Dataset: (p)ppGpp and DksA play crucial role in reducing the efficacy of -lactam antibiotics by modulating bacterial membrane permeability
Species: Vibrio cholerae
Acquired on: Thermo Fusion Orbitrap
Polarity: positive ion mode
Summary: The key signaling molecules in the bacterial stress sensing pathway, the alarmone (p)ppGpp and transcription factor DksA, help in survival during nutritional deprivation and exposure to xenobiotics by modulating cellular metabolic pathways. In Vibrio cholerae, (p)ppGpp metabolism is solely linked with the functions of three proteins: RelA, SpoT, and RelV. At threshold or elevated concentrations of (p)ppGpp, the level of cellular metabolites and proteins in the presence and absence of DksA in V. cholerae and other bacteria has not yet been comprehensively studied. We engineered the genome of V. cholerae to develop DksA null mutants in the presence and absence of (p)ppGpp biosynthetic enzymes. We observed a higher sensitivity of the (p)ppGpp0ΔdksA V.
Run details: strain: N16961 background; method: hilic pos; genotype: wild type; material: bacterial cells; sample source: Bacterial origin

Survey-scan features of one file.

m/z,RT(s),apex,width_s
572.677,551,7.4e3,185
560.630,551,6.9e3,16
452.608,551,6.3e3,21
209.154,551,6.2e3,34
102.128,553,6.9e3,203
447.117,553,6.1e3,44
118.086,555,3.1e4,762
232.842,555,1.8e4,510
364.733,555,1.2e4,288
418.676,555,9.1e3,51
584.609,555,6.3e3,34
610.633,555,6.0e3,11
558.585,557,7.0e3,69
290.277,557,6.7e3,23
144.102,558,8.0e3,171
124.059,558,6.2e3,64
113.060,558,5.9e3,20
427.378,560,9.1e3,719
137.107,560,8.5e3,361
324.759,560,8.1e3,130
398.644,560,8.0e3,464
611.184,560,6.4e3,16
166.052,560,6.4e3,60
195.123,562,1.4e4,21
122.060,562,6.8e3,76
242.284,564,9.6e3,268
482.655,564,7.4e3,183
454.605,564,7.3e3,196
500.627,564,6.1e3,34
546.653,566,8.9e3,403
450.616,566,6.4e3,50
324.740,567,2.5e4,435
139.148,567,1.3e4,746
392.652,567,8.5e3,259
460.626,567,7.6e3,212
544.512,567,7.1e3,101
536.604,567,6.4e3,23
452.609,567,6.2e3,18
251.981,569,9.9e3,302
474.603,569,7.2e3,224
414.618,569,6.1e3,53
101.071,571,6.9e3,163
199.001,571,6.7e3,141
198.876,571,6.7e3,20
122.089,571,6.1e3,53
302.751,573,2.2e4,490
191.128,573,7.5e3,98
444.405,573,6.1e3,139
145.097,574,7.0e3,156
388.720,576,8.4e3,395
284.805,576,7.0e3,28
355.012,576,7.0e3,203
255.232,576,6.5e3,94
207.159,578,6.6e3,7
97.076,578,6.3e3,27
223.097,578,6.1e3,21
138.055,580,6.4e3,69
195.088,581,6.6e3,60
458.629,583,1.1e4,348
170.859,583,7.2e3,18
289.777,583,6.3e3,51
328.736,585,9.0e3,224
155.107,585,6.6e3,116
73.084,585,6.3e3,50
99.055,587,7.8e3,363
386.694,589,1.1e4,240
195.123,589,1.1e4,28
290.277,590,6.7e3,59
200.184,590,6.6e3,156
596.703,590,6.4e3,53
263.249,592,9.8e3,222
171.102,592,6.4e3,46
137.065,592,6.0e3,37
486.650,592,6.0e3,21
176.093,594,1.4e4,373
234.840,594,6.3e3,96
179.128,596,6.2e3,46
331.045,596,6.0e3,75
113.060,597,7.0e3,27
73.076,597,6.8e3,219
111.081,597,6.7e3,117
191.104,599,8.0e3,55
457.272,599,6.9e3,27
278.956,599,6.3e3,73
178.873,601,7.8e4,709
195.123,601,1.5e4,12
186.160,601,1.3e4,174
127.087,601,9.2e3,228
308.784,601,7.2e3,28
141.066,601,7.1e3,75
402.668,603,1.0e4,343
378.681,603,9.9e3,366
424.697,603,9.8e3,363
282.279,603,7.5e3,300
376.788,603,7.4e3,73
324.711,605,8.1e3,332
363.710,605,6.9e3,71
309.227,606,8.4e3,411
323.299,606,7.1e3,64
141.091,606,5.9e3,12
268.831,608,1.4e4,458
308.772,608,1.2e4,361
188.176,610,1.7e4,94
143.082,610,6.4e3,29
588.651,612,6.9e3,80
248.186,613,7.8e3,91
169.122,613,7.0e3,135
610.633,615,6.7e3,30
484.254,615,6.2e3,16
195.123,617,1.3e4,25
117.139,617,6.9e3,41
106.065,617,6.6e3,52
179.064,617,6.5e3,213
270.829,619,1.1e4,274
520.629,621,8.0e3,208
408.741,621,6.4e3,27
414.618,622,6.9e3,32
122.089,622,6.2e3,77
212.842,626,7.2e3,93
124.059,628,7.2e3,30
178.123,628,6.7e3,52
180.872,630,7.7e3,324
586.654,630,6.1e3,29
584.609,631,6.5e3,77
276.253,633,1.0e4,242
287.780,633,7.7e3,538
488.551,633,7.1e3,43
107.086,633,6.3e3,197
195.123,635,1.1e4,7
289.777,635,7.5e3,137
436.647,637,8.1e3,219
223.097,637,6.4e3,12
450.721,639,7.5e3,265
548.651,639,6.4e3,16
227.175,639,6.4e3,73
177.007,640,6.6e3,22
170.118,640,6.0e3,20
167.048,642,6.6e3,180
380.673,642,6.2e3,18
113.060,642,6.0e3,66
139.112,644,7.1e4,212
185.117,644,6.9e3,34
390.660,644,6.1e3,62
276.832,646,1.1e4,407
207.159,646,7.0e3,61
414.618,646,6.6e3,28
126.091,646,5.9e3,34
314.788,647,1.4e4,364
126.066,647,6.0e3,75
158.173,651,1.2e4,34
195.123,653,1.3e4,12
494.606,653,6.4e3,71
312.808,653,6.2e3,57
118.094,655,8.5e3,718
306.264,655,6.7e3,155
392.658,656,1.0e4,338
141.005,656,6.1e3,37
195.123,658,1.5e4,18
374.686,660,9.5e3,300
227.201,662,6.8e3,194
207.174,662,6.7e3,14
270.885,662,6.1e3,20
127.050,662,6.0e3,57
350.764,663,1.4e4,411
188.128,663,7.7e3,172
118.065,663,7.7e3,32
456.632,663,6.6e3,45
122.097,663,6.0e3,39
250.808,665,2.9e4,576
360.709,665,8.0e3,217
116.107,667,7.5e3,103
452.322,669,8.8e3,382
572.677,669,7.4e3,135
293.288,671,5.2e4,787
289.274,672,3.1e4,769
199.133,672,6.7e3,21
376.788,674,7.6e3,245
195.123,676,1.3e4,11
266.839,676,8.5e3,274
324.798,676,6.1e3,12
380.707,678,8.6e3,368
176.023,679,7.1e3,62
289.141,681,8.1e3,130
255.243,681,7.6e3,130
101.107,681,6.6e3,32
127.075,681,6.2e3,36
252.805,683,1.3e4,601
394.347,683,6.7e3,34
124.059,683,6.1e3,21
207.174,683,6.1e3,7
180.978,685,7.0e3,36
126.066,687,6.0e3,46
510.677,688,7.8e3,85
536.603,688,6.6e3,59
195.123,692,1.2e4,14
110.071,692,7.1e3,60
454.605,692,5.9e3,32
146.165,694,3.4e4,716
137.071,695,6.6e3,11
126.055,701,7.6e3,194
